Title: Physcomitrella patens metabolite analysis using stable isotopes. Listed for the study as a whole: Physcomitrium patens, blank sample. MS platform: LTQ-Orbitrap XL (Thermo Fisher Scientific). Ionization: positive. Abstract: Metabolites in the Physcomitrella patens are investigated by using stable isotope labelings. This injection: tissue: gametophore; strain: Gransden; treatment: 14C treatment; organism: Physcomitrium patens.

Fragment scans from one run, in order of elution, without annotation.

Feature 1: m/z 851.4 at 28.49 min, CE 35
Product m/z, RelativeIntensity
807.2, 1.000
833.3, 0.735
573.0, 0.458
832.3, 0.273
834.1, 0.254
843.0, 0.245
545.0, 0.221
620.1, 0.200
485.5, 0.187
791.3, 0.185
761.7, 0.183
679.1, 0.177
600.5, 0.175
829.7, 0.174
644.3, 0.166
424.5, 0.154
801.6, 0.148
801.0, 0.127
815.4, 0.120
583.2, 0.118
412.1, 0.109
733.2, 0.108

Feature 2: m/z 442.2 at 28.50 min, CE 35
Product m/z, RelativeIntensity
350.9, 1.000
352.0, 0.711
368.8, 0.531
249.1, 0.500
369.9, 0.406
250.0, 0.404
276.0, 0.330
316.8, 0.265
248.2, 0.228
424.9, 0.217
317.9, 0.193
276.9, 0.189
247.0, 0.157
176.9, 0.149
275.3, 0.147
354.1, 0.119
231.1, 0.111
295.0, 0.109
294.0, 0.104
423.9, 0.095
336.0, 0.092
333.2, 0.091

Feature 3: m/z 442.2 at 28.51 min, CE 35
Product m/z, RelativeIntensity
351.0, 1.000
248.9, 0.810
368.8, 0.729
275.9, 0.404
316.9, 0.333
350.3, 0.325
247.1, 0.241
354.1, 0.221
231.0, 0.167
424.6, 0.164
275.2, 0.163
294.2, 0.132
176.8, 0.131
201.2, 0.128
299.0, 0.112
334.8, 0.109
333.0, 0.090
293.2, 0.068
195.1, 0.064
367.5, 0.063
304.9, 0.063
423.7, 0.060

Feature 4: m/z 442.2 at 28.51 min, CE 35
Product m/z, RelativeIntensity
352.9, 1.000
251.1, 0.571
371.0, 0.544
277.9, 0.399
250.2, 0.250
319.0, 0.240
352.1, 0.232
370.1, 0.223
249.0, 0.208
426.7, 0.159
277.2, 0.149
318.4, 0.121
356.1, 0.116
335.0, 0.108
276.5, 0.107
296.0, 0.101
233.1, 0.101
301.0, 0.098
425.3, 0.088
426.1, 0.086
295.1, 0.083
203.1, 0.079

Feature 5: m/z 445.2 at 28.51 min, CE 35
Product m/z, RelativeIntensity
353.9, 1.000
371.9, 0.575
252.0, 0.565
353.1, 0.400
251.2, 0.388
278.2, 0.367
427.3, 0.340
250.1, 0.323
279.0, 0.287
371.0, 0.277
320.0, 0.271
336.0, 0.130
297.1, 0.129
234.1, 0.124
357.2, 0.123
319.0, 0.112
337.9, 0.104
176.8, 0.101
356.5, 0.098
302.0, 0.097
277.2, 0.090
352.2, 0.088

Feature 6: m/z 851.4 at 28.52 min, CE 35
Product m/z, RelativeIntensity
727.3, 1.000
539.2, 0.968
833.6, 0.957
583.1, 0.938
807.0, 0.902
714.1, 0.872
590.5, 0.812
807.6, 0.800
789.6, 0.779
804.4, 0.770
584.5, 0.736
685.3, 0.666
266.4, 0.592
765.7, 0.526
534.9, 0.509
412.3, 0.499
689.5, 0.342
416.4, 0.321
628.5, 0.311
507.2, 0.202
548.3, 0.180
688.7, 0.160

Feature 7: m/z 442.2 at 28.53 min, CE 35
Product m/z, RelativeIntensity
350.9, 1.000
368.8, 0.734
249.0, 0.636
275.9, 0.443
316.9, 0.424
351.9, 0.401
249.9, 0.280
247.0, 0.224
369.9, 0.211
248.2, 0.206
354.0, 0.177
350.2, 0.164
176.8, 0.162
318.0, 0.162
424.9, 0.142
277.0, 0.140
231.1, 0.115
294.1, 0.111
334.1, 0.106
333.0, 0.098
275.1, 0.097
304.7, 0.097

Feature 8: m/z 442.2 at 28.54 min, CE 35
Product m/z, RelativeIntensity
351.9, 1.000
250.0, 0.638
370.0, 0.416
369.4, 0.383
317.9, 0.374
277.0, 0.372
351.0, 0.361
425.6, 0.257
248.1, 0.245
249.3, 0.216
276.1, 0.206
355.0, 0.183
295.1, 0.166
334.0, 0.131
300.1, 0.122
202.1, 0.115
424.8, 0.109
335.9, 0.108
247.4, 0.102
177.0, 0.091
232.0, 0.091
316.9, 0.078

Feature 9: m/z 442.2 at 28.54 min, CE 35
Product m/z, RelativeIntensity
353.0, 1.000
370.8, 0.715
251.0, 0.580
351.9, 0.328
277.9, 0.323
319.0, 0.314
249.1, 0.269
250.0, 0.267
277.1, 0.248
356.2, 0.212
426.6, 0.196
425.7, 0.163
369.6, 0.137
296.0, 0.128
337.0, 0.122
318.2, 0.117
233.0, 0.104
176.8, 0.095
301.1, 0.094
248.3, 0.090
335.0, 0.089
203.1, 0.087

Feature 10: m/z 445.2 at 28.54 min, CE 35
Product m/z, RelativeIntensity
354.0, 1.000
252.0, 0.516
371.9, 0.484
279.1, 0.359
427.4, 0.336
353.1, 0.328
250.1, 0.324
251.2, 0.294
278.1, 0.270
320.1, 0.265
371.1, 0.262
357.0, 0.172
319.3, 0.120
297.1, 0.118
302.1, 0.114
234.1, 0.098
336.1, 0.093
249.3, 0.087
337.9, 0.080
176.9, 0.076
296.1, 0.068
352.2, 0.064

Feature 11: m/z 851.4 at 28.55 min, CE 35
Product m/z, RelativeIntensity
833.3, 1.000
807.0, 0.579
815.4, 0.550
799.1, 0.318
470.5, 0.264
665.1, 0.245
733.5, 0.187
520.4, 0.186
647.6, 0.177
666.5, 0.170
688.5, 0.170
581.4, 0.149
765.3, 0.137
543.7, 0.114
438.2, 0.096
652.7, 0.091
530.5, 0.088
376.4, 0.085
759.6, 0.073
789.7, 0.067
537.7, 0.055
584.3, 0.055

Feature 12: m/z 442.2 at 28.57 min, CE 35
Product m/z, RelativeIntensity
350.9, 1.000
249.0, 0.598
368.9, 0.561
276.0, 0.360
351.9, 0.351
316.9, 0.267
249.9, 0.232
247.0, 0.211
369.8, 0.190
248.3, 0.186
424.4, 0.170
177.0, 0.149
275.3, 0.123
318.1, 0.111
277.1, 0.108
230.9, 0.104
354.1, 0.101
299.0, 0.094
425.3, 0.089
368.2, 0.087
294.0, 0.077
334.9, 0.076

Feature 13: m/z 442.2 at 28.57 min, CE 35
Product m/z, RelativeIntensity
351.9, 1.000
249.9, 0.652
369.9, 0.612
277.0, 0.352
317.9, 0.269
351.2, 0.231
276.2, 0.220
248.0, 0.219
355.1, 0.182
425.4, 0.180
249.0, 0.168
295.1, 0.134
368.9, 0.134
232.0, 0.133
176.9, 0.114
335.8, 0.106
300.0, 0.105
305.9, 0.097
334.1, 0.094
202.0, 0.077
293.9, 0.061
350.4, 0.051

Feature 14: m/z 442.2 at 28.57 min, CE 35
Product m/z, RelativeIntensity
352.9, 1.000
251.0, 0.581
370.9, 0.515
249.0, 0.267
278.0, 0.262
351.9, 0.221
250.0, 0.217
319.1, 0.212
277.3, 0.206
369.8, 0.191
426.0, 0.176
356.2, 0.162
318.3, 0.157
296.1, 0.117
233.0, 0.105
426.7, 0.082
176.9, 0.081
301.0, 0.076
295.1, 0.076
335.1, 0.071
203.1, 0.070
276.2, 0.067

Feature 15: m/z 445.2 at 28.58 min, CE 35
Product m/z, RelativeIntensity
353.9, 1.000
371.8, 0.582
252.0, 0.544
319.8, 0.351
250.1, 0.314
353.1, 0.297
279.1, 0.276
251.2, 0.263
278.2, 0.240
357.0, 0.192
427.8, 0.189
370.7, 0.164
427.0, 0.146
336.1, 0.139
297.0, 0.117
248.8, 0.109
352.1, 0.092
234.1, 0.090
277.2, 0.079
338.0, 0.076
302.1, 0.067
204.2, 0.062

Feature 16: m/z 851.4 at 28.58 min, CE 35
Product m/z, RelativeIntensity
833.3, 1.000
649.5, 0.287
751.9, 0.272
391.7, 0.255
727.3, 0.243
807.6, 0.211
842.2, 0.172
769.3, 0.137
603.2, 0.133
687.2, 0.127
795.5, 0.109
600.4, 0.109
718.5, 0.105
815.5, 0.101
556.4, 0.098
659.5, 0.098
485.0, 0.095
348.5, 0.082
688.1, 0.082
530.3, 0.080
448.3, 0.078
470.5, 0.076

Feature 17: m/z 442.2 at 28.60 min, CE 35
Product m/z, RelativeIntensity
350.9, 1.000
368.8, 0.679
249.0, 0.656
352.0, 0.355
316.9, 0.322
276.0, 0.282
275.3, 0.199
247.1, 0.196
250.0, 0.177
354.1, 0.173
369.9, 0.168
248.1, 0.157
424.2, 0.143
294.0, 0.137
334.9, 0.128
201.1, 0.109
231.0, 0.109
304.7, 0.103
176.7, 0.099
276.9, 0.094
350.0, 0.093
318.1, 0.092

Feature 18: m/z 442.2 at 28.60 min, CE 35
Product m/z, RelativeIntensity
351.9, 1.000
250.1, 0.619
369.8, 0.595
276.9, 0.407
249.2, 0.295
318.0, 0.278
248.0, 0.261
276.1, 0.213
368.8, 0.203
351.2, 0.183
355.0, 0.175
295.1, 0.160
350.5, 0.159
425.1, 0.147
425.8, 0.135
176.9, 0.114
317.0, 0.113
232.1, 0.107
334.0, 0.096
335.9, 0.091
202.1, 0.089
300.1, 0.084

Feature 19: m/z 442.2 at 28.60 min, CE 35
Product m/z, RelativeIntensity
352.9, 1.000
251.0, 0.569
370.8, 0.520
278.1, 0.378
318.9, 0.295
351.7, 0.290
250.0, 0.284
277.2, 0.282
369.8, 0.224
356.1, 0.212
249.1, 0.195
426.7, 0.182
296.1, 0.126
233.1, 0.109
317.9, 0.104
425.2, 0.091
276.1, 0.091
248.3, 0.085
425.9, 0.084
301.2, 0.073
306.8, 0.073
295.2, 0.073

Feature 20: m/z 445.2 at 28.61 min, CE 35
Product m/z, RelativeIntensity
354.0, 1.000
252.0, 0.549
372.1, 0.466
353.0, 0.354
279.0, 0.333
371.2, 0.290
319.9, 0.277
250.1, 0.260
251.1, 0.251
278.0, 0.198
357.1, 0.162
427.6, 0.160
297.1, 0.124
426.9, 0.120
336.1, 0.115
249.0, 0.094
176.8, 0.083
302.1, 0.078
370.3, 0.077
234.1, 0.076
352.0, 0.072
307.9, 0.072

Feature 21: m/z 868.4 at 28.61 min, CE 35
Product m/z, RelativeIntensity
850.2, 1.000
742.4, 0.551
741.3, 0.542
739.9, 0.319
738.3, 0.292
740.7, 0.268
851.1, 0.261
706.2, 0.250
663.0, 0.174
806.5, 0.147
690.1, 0.143
814.8, 0.138
824.4, 0.130
849.5, 0.126
470.4, 0.126
845.5, 0.118
832.4, 0.117
854.5, 0.113
705.2, 0.107
781.9, 0.105
588.5, 0.090
283.1, 0.081

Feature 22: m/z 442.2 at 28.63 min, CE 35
Product m/z, RelativeIntensity
350.9, 1.000
368.9, 0.639
249.0, 0.632
276.0, 0.489
352.0, 0.310
247.0, 0.270
317.0, 0.235
250.0, 0.205
248.2, 0.200
275.2, 0.199
370.0, 0.189
424.2, 0.181
354.1, 0.177
350.2, 0.145
177.0, 0.143
294.1, 0.140
368.1, 0.117
333.0, 0.102
276.9, 0.099
304.8, 0.099
318.0, 0.098
231.1, 0.093

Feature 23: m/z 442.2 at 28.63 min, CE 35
Product m/z, RelativeIntensity
352.0, 1.000
250.0, 0.765
369.8, 0.626
277.1, 0.373
350.9, 0.350
248.1, 0.270
249.0, 0.242
318.0, 0.222
276.1, 0.218
355.0, 0.183
317.4, 0.164
425.8, 0.151
232.1, 0.145
295.1, 0.133
368.9, 0.127
425.1, 0.127
202.0, 0.100
176.9, 0.096
334.0, 0.094
300.2, 0.094
336.0, 0.092
424.4, 0.078

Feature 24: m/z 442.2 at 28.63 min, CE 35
Product m/z, RelativeIntensity
352.9, 1.000
251.0, 0.563
370.9, 0.441
352.1, 0.323
277.9, 0.317
249.1, 0.301
370.2, 0.291
426.6, 0.279
319.1, 0.274
250.1, 0.247
277.0, 0.174
356.1, 0.169
233.0, 0.138
296.1, 0.120
318.3, 0.110
335.0, 0.102
336.9, 0.100
295.0, 0.093
203.1, 0.084
425.5, 0.072
248.1, 0.072
176.9, 0.071

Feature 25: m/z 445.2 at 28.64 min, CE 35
Product m/z, RelativeIntensity
353.9, 1.000
371.9, 0.555
251.3, 0.461
252.1, 0.390
427.3, 0.309
352.9, 0.303
278.1, 0.298
319.9, 0.294
370.6, 0.275
279.0, 0.247
250.0, 0.217
357.1, 0.170
297.1, 0.131
302.1, 0.124
426.4, 0.094
352.0, 0.090
249.0, 0.088
308.0, 0.088
336.2, 0.088
234.0, 0.080
319.0, 0.079
337.9, 0.069

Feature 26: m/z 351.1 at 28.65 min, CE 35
Product m/z, RelativeIntensity
333.1, 1.000
201.1, 0.492
332.4, 0.191
246.9, 0.144
305.1, 0.092
144.1, 0.090
315.2, 0.080
307.2, 0.076
265.1, 0.058
147.2, 0.054
231.0, 0.048
342.6, 0.048
143.1, 0.046
205.1, 0.040

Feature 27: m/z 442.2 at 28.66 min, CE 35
Product m/z, RelativeIntensity
350.8, 1.000
248.8, 0.730
369.0, 0.516
276.0, 0.388
352.0, 0.240
247.0, 0.207
316.9, 0.206
249.9, 0.172
354.0, 0.166
424.4, 0.165
275.2, 0.151
231.0, 0.126
294.1, 0.123
368.4, 0.106
176.9, 0.097
201.1, 0.092
277.0, 0.082
333.0, 0.079
299.0, 0.079
425.5, 0.078
370.1, 0.073
334.9, 0.065

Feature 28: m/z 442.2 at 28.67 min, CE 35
Product m/z, RelativeIntensity
351.9, 1.000
250.0, 0.772
351.0, 0.596
370.0, 0.501
369.1, 0.406
318.0, 0.383
277.1, 0.381
248.1, 0.329
249.0, 0.297
276.2, 0.288
425.5, 0.257
355.1, 0.219
424.6, 0.200
295.0, 0.168
232.1, 0.156
176.8, 0.156
300.0, 0.107
316.9, 0.101
202.1, 0.098
335.9, 0.097
247.1, 0.093
334.1, 0.093

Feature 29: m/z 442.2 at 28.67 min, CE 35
Product m/z, RelativeIntensity
353.0, 1.000
251.0, 0.733
370.9, 0.646
352.1, 0.536
277.9, 0.413
319.0, 0.401
426.4, 0.399
249.1, 0.389
250.1, 0.329
277.2, 0.291
369.9, 0.277
356.1, 0.228
318.2, 0.144
296.2, 0.143
334.9, 0.142
233.0, 0.114
176.9, 0.108
276.4, 0.104
248.1, 0.103
203.2, 0.102
425.4, 0.102
301.1, 0.094

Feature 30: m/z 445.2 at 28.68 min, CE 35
Product m/z, RelativeIntensity
353.8, 1.000
252.1, 0.483
371.9, 0.419
427.3, 0.406
279.0, 0.322
320.0, 0.275
251.1, 0.225
277.9, 0.209
250.1, 0.199
352.7, 0.169
357.2, 0.167
371.1, 0.159
297.2, 0.129
426.4, 0.106
429.0, 0.099
301.9, 0.088
319.0, 0.088
234.2, 0.087
351.7, 0.079
337.9, 0.072
370.3, 0.067
249.3, 0.067

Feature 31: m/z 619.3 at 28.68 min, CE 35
Product m/z, RelativeIntensity
601.2, 1.000
591.1, 0.056
573.2, 0.044

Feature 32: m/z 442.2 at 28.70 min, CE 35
Product m/z, RelativeIntensity
350.9, 1.000
368.9, 0.611
249.0, 0.588
275.9, 0.393
316.9, 0.295
352.0, 0.259
247.1, 0.231
424.5, 0.221
354.0, 0.181
250.0, 0.172
248.3, 0.160
275.1, 0.158
230.9, 0.152
294.0, 0.146
370.0, 0.142
177.0, 0.134
423.4, 0.124
277.0, 0.113
349.9, 0.108
317.9, 0.101
304.5, 0.099
368.2, 0.094

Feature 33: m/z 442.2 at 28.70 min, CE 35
Product m/z, RelativeIntensity
352.0, 1.000
250.0, 0.699
369.8, 0.571
277.0, 0.358
350.9, 0.327
248.0, 0.249
318.1, 0.230
249.0, 0.219
276.0, 0.206
354.9, 0.181
425.1, 0.180
317.3, 0.169
425.9, 0.155
295.1, 0.136
369.0, 0.107
232.1, 0.105
335.9, 0.089
202.1, 0.085
294.1, 0.081
424.1, 0.075
300.1, 0.074
177.0, 0.073

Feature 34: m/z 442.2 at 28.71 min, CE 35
Product m/z, RelativeIntensity
353.0, 1.000
251.0, 0.722
371.1, 0.484
370.3, 0.453
352.1, 0.406
426.6, 0.381
277.9, 0.354
319.1, 0.343
250.2, 0.291
249.2, 0.259
277.1, 0.248
425.5, 0.202
356.1, 0.170
296.2, 0.158
335.1, 0.157
233.1, 0.155
351.2, 0.128
337.0, 0.116
177.1, 0.108
295.1, 0.085
317.9, 0.085
248.1, 0.085

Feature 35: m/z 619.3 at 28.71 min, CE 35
Product m/z, RelativeIntensity
601.2, 1.000
591.2, 0.058
482.2, 0.046
573.3, 0.045

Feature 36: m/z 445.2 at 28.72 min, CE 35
Product m/z, RelativeIntensity
353.9, 1.000
371.8, 0.798
252.0, 0.598
427.4, 0.521
353.1, 0.354
249.9, 0.323
319.9, 0.311
278.9, 0.296
250.9, 0.227
278.0, 0.196
297.1, 0.191
357.2, 0.147
337.8, 0.121
176.8, 0.115
429.0, 0.106
302.1, 0.095
409.3, 0.094
336.0, 0.085
234.1, 0.081
296.1, 0.078
370.5, 0.078
426.4, 0.077

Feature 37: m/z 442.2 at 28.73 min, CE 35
Product m/z, RelativeIntensity
350.9, 1.000
249.0, 0.639
368.8, 0.593
276.0, 0.366
352.0, 0.327
424.4, 0.276
317.0, 0.267
247.0, 0.243
275.2, 0.212
294.1, 0.195
250.0, 0.182
248.3, 0.174
425.3, 0.151
369.9, 0.147
277.0, 0.138
353.9, 0.138
176.9, 0.136
231.2, 0.129
350.0, 0.125
423.2, 0.125
333.1, 0.123
334.8, 0.117

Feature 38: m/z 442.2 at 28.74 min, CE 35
Product m/z, RelativeIntensity
352.0, 1.000
250.0, 0.691
369.9, 0.647
351.0, 0.428
277.1, 0.333
318.0, 0.285
249.0, 0.277
425.5, 0.261
248.1, 0.242
276.2, 0.216
424.6, 0.197
355.1, 0.197
295.1, 0.149
176.9, 0.138
317.1, 0.120
368.9, 0.114
232.2, 0.113
202.2, 0.098
336.0, 0.093
300.0, 0.090
334.1, 0.088
294.2, 0.070

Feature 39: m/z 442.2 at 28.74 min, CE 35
Product m/z, RelativeIntensity
352.9, 1.000
251.0, 0.563
370.8, 0.536
426.6, 0.313
319.0, 0.307
278.0, 0.255
277.2, 0.240
351.8, 0.236
249.0, 0.217
250.0, 0.184
370.0, 0.171
425.7, 0.145
356.2, 0.141
296.1, 0.123
335.0, 0.093
176.8, 0.092
301.1, 0.088
233.1, 0.081
203.1, 0.076
337.0, 0.067
295.2, 0.063
306.9, 0.062

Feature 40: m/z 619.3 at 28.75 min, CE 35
Product m/z, RelativeIntensity
601.2, 1.000
591.3, 0.097
456.1, 0.047
573.2, 0.045
482.0, 0.041

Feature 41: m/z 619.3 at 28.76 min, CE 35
Product m/z, RelativeIntensity
602.3, 1.000
601.2, 0.276
592.3, 0.125
574.3, 0.056

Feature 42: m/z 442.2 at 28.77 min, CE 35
Product m/z, RelativeIntensity
350.9, 1.000
368.8, 0.604
249.0, 0.573
424.9, 0.325
276.0, 0.284
316.9, 0.278
176.9, 0.215
352.0, 0.185
247.0, 0.178
354.0, 0.156
423.4, 0.141
275.3, 0.140
424.1, 0.134
294.0, 0.132
250.1, 0.127
370.0, 0.116
350.1, 0.116
231.1, 0.115
248.2, 0.096
333.0, 0.086
201.2, 0.083
277.0, 0.077

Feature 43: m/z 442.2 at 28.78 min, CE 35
Product m/z, RelativeIntensity
351.8, 1.000
250.0, 0.710
369.8, 0.557
350.8, 0.385
318.0, 0.347
368.9, 0.337
277.0, 0.329
425.2, 0.317
249.0, 0.291
248.1, 0.229
176.8, 0.221
276.1, 0.190
425.9, 0.177
355.1, 0.157
424.4, 0.148
295.1, 0.124
232.2, 0.120
202.1, 0.115
333.9, 0.105
316.9, 0.104
305.9, 0.099
275.4, 0.094

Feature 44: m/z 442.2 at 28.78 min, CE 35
Product m/z, RelativeIntensity
352.9, 1.000
370.8, 0.776
251.0, 0.624
250.2, 0.399
278.0, 0.387
352.0, 0.357
426.3, 0.344
319.0, 0.277
249.1, 0.268
277.1, 0.216
425.4, 0.208
369.8, 0.176
356.1, 0.144
296.0, 0.142
426.9, 0.141
233.1, 0.135
335.1, 0.132
177.0, 0.125
336.9, 0.123
318.1, 0.114
176.4, 0.106
408.9, 0.081

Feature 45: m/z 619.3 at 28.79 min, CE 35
Product m/z, RelativeIntensity
601.3, 1.000
600.2, 0.217
591.1, 0.156
456.2, 0.078
573.3, 0.052

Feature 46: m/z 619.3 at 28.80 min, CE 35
Product m/z, RelativeIntensity
602.3, 1.000
601.4, 0.512
592.4, 0.172
591.4, 0.077
457.2, 0.063
574.3, 0.062
456.2, 0.055

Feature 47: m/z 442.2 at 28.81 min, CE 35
Product m/z, RelativeIntensity
351.0, 1.000
368.8, 0.803
424.5, 0.700
176.9, 0.601
249.1, 0.584
275.8, 0.447
423.4, 0.337
350.3, 0.324
316.9, 0.260
248.4, 0.253
231.0, 0.146
367.9, 0.144
294.2, 0.137
422.5, 0.129
247.0, 0.121
176.2, 0.118
299.0, 0.107
354.0, 0.104
351.8, 0.096
405.9, 0.093
200.9, 0.086
333.1, 0.072

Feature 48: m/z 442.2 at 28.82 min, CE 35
Product m/z, RelativeIntensity
352.1, 1.000
425.3, 0.821
250.0, 0.690
369.9, 0.598
176.8, 0.366
351.0, 0.325
276.9, 0.317
317.9, 0.250
369.2, 0.246
248.9, 0.184
248.1, 0.181
275.9, 0.148
295.1, 0.141
355.2, 0.136
424.2, 0.122
232.1, 0.105
202.1, 0.101
176.1, 0.096
368.4, 0.080
336.0, 0.073
300.1, 0.070
306.0, 0.060

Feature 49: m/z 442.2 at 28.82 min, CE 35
Product m/z, RelativeIntensity
353.1, 1.000
370.9, 0.767
426.0, 0.753
251.0, 0.636
352.3, 0.609
426.7, 0.531
250.2, 0.472
277.1, 0.419
370.2, 0.342
425.2, 0.317
278.0, 0.279
318.9, 0.273
177.0, 0.273
249.1, 0.212
176.3, 0.199
296.1, 0.173
356.1, 0.171
369.3, 0.157
408.5, 0.134
317.9, 0.132
335.0, 0.120
233.1, 0.117

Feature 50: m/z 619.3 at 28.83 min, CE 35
Product m/z, RelativeIntensity
601.3, 1.000
600.5, 0.448
591.2, 0.221
456.2, 0.131
573.2, 0.073
482.2, 0.060

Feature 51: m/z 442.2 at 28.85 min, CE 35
Product m/z, RelativeIntensity
351.1, 1.000
424.6, 0.954
176.7, 0.895
248.9, 0.606
368.9, 0.538
423.5, 0.345
350.4, 0.255
368.2, 0.251
275.9, 0.223
316.8, 0.136
247.0, 0.109
230.9, 0.097
422.6, 0.077
250.1, 0.073
294.3, 0.071
334.9, 0.071
352.1, 0.054
369.8, 0.051
201.2, 0.049
354.3, 0.048
293.6, 0.046

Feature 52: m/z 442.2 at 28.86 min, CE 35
Product m/z, RelativeIntensity
425.3, 1.000
352.0, 0.986
369.9, 0.705
176.8, 0.680
250.0, 0.608
351.2, 0.368
368.8, 0.284
277.0, 0.265
424.3, 0.244
317.9, 0.182
249.2, 0.176
248.1, 0.145
275.8, 0.132
355.2, 0.101
232.1, 0.093
177.9, 0.091
317.1, 0.089
300.1, 0.074
176.0, 0.072
295.1, 0.071
333.9, 0.070
336.0, 0.069

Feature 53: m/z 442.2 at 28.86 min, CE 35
Product m/z, RelativeIntensity
426.3, 1.000
370.7, 0.792
353.0, 0.782
251.0, 0.556
176.8, 0.487
352.3, 0.372
425.3, 0.200
250.1, 0.182
278.0, 0.164
318.9, 0.144
355.9, 0.139
249.1, 0.128
177.9, 0.113
434.9, 0.108
336.9, 0.097
277.3, 0.092
301.0, 0.083
296.1, 0.078
335.0, 0.075
408.1, 0.064
401.2, 0.061
312.9, 0.060

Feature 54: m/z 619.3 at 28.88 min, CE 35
Product m/z, RelativeIntensity
601.3, 1.000
591.2, 0.280
600.4, 0.242
456.2, 0.150
573.3, 0.068
482.2, 0.046
438.2, 0.041

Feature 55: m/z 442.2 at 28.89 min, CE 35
Product m/z, RelativeIntensity
424.4, 1.000
351.0, 0.983
176.8, 0.969
368.8, 0.865
248.9, 0.594
423.2, 0.324
350.4, 0.194
316.9, 0.191
176.0, 0.175
276.0, 0.132
231.0, 0.126
422.4, 0.091
247.2, 0.082
352.1, 0.076
293.8, 0.071
369.9, 0.064
275.2, 0.064
367.6, 0.054
248.2, 0.052
405.9, 0.051
335.3, 0.049
310.8, 0.049

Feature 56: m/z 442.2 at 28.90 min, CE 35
Product m/z, RelativeIntensity
351.9, 1.000
425.3, 0.754
369.8, 0.607
176.9, 0.505
250.0, 0.441
424.3, 0.414
351.0, 0.296
176.3, 0.207
368.9, 0.179
249.2, 0.173
277.1, 0.134
318.0, 0.133
248.2, 0.113
232.1, 0.066
177.8, 0.062
295.0, 0.061
276.1, 0.061
355.1, 0.057
407.4, 0.055
317.1, 0.047
202.1, 0.047
423.1, 0.044

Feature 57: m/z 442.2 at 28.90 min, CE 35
Product m/z, RelativeIntensity
426.5, 1.000
353.1, 0.729
370.8, 0.680
176.8, 0.614
352.3, 0.396
251.0, 0.392
425.4, 0.309
319.0, 0.147
278.0, 0.142
249.9, 0.140
177.8, 0.123
296.2, 0.103
435.3, 0.084
249.1, 0.078
369.6, 0.075
399.0, 0.074
233.2, 0.073
277.0, 0.065
301.2, 0.065
355.1, 0.064
408.2, 0.061
297.3, 0.057

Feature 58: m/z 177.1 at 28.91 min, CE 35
Product m/z, RelativeIntensity
159.1, 1.000
149.1, 0.990
135.2, 0.393
121.2, 0.368
133.0, 0.316
131.1, 0.271
107.1, 0.195
134.1, 0.158
160.2, 0.126
119.1, 0.117
145.0, 0.090
105.0, 0.077
148.3, 0.072
135.9, 0.057
177.4, 0.053
117.2, 0.050
109.1, 0.048
120.0, 0.048
95.0, 0.047
125.4, 0.040

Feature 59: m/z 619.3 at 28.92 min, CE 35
Product m/z, RelativeIntensity
601.2, 1.000
591.3, 0.243
600.3, 0.150
456.2, 0.143
573.2, 0.066
482.2, 0.051
438.2, 0.048
590.7, 0.041
464.2, 0.041

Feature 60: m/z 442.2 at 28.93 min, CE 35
Product m/z, RelativeIntensity
176.9, 1.000
351.1, 0.734
424.3, 0.678
352.1, 0.577
368.9, 0.466
425.0, 0.406
249.0, 0.338
369.8, 0.324
176.2, 0.298
425.8, 0.269
250.0, 0.244
423.4, 0.197
368.2, 0.179
350.3, 0.130
275.9, 0.100
247.2, 0.090
317.2, 0.077
277.0, 0.076
248.3, 0.075
406.9, 0.073
231.1, 0.064
178.0, 0.064

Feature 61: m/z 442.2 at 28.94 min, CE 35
Product m/z, RelativeIntensity
424.3, 1.000
351.0, 0.895
368.7, 0.716
176.8, 0.600
249.0, 0.426
423.3, 0.219
275.9, 0.151
316.7, 0.143
176.1, 0.142
231.2, 0.099
247.2, 0.098
334.8, 0.079
354.1, 0.079
432.7, 0.074
388.9, 0.060
406.0, 0.054
367.2, 0.050
332.9, 0.050
275.2, 0.050
299.1, 0.045
304.4, 0.045
201.0, 0.044

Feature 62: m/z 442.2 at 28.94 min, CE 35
Product m/z, RelativeIntensity
426.4, 1.000
353.0, 0.950
370.8, 0.669
176.8, 0.635
425.5, 0.380
251.0, 0.358
250.1, 0.194
351.6, 0.185
277.9, 0.184
398.3, 0.176
369.3, 0.150
277.0, 0.142
352.3, 0.129
177.8, 0.124
323.3, 0.123
248.9, 0.120
369.9, 0.114
233.0, 0.109
295.9, 0.106
336.9, 0.101
318.2, 0.098
355.2, 0.088

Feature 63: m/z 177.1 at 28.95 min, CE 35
Product m/z, RelativeIntensity
159.1, 1.000
149.2, 0.961
135.0, 0.499
107.2, 0.226
121.2, 0.192
131.1, 0.185
160.1, 0.158
133.3, 0.157
134.2, 0.156
119.1, 0.136
156.9, 0.117
148.1, 0.110
120.4, 0.088
162.8, 0.084
136.0, 0.079
132.3, 0.078
162.1, 0.070
109.1, 0.063
147.1, 0.059
167.7, 0.054
97.2, 0.046
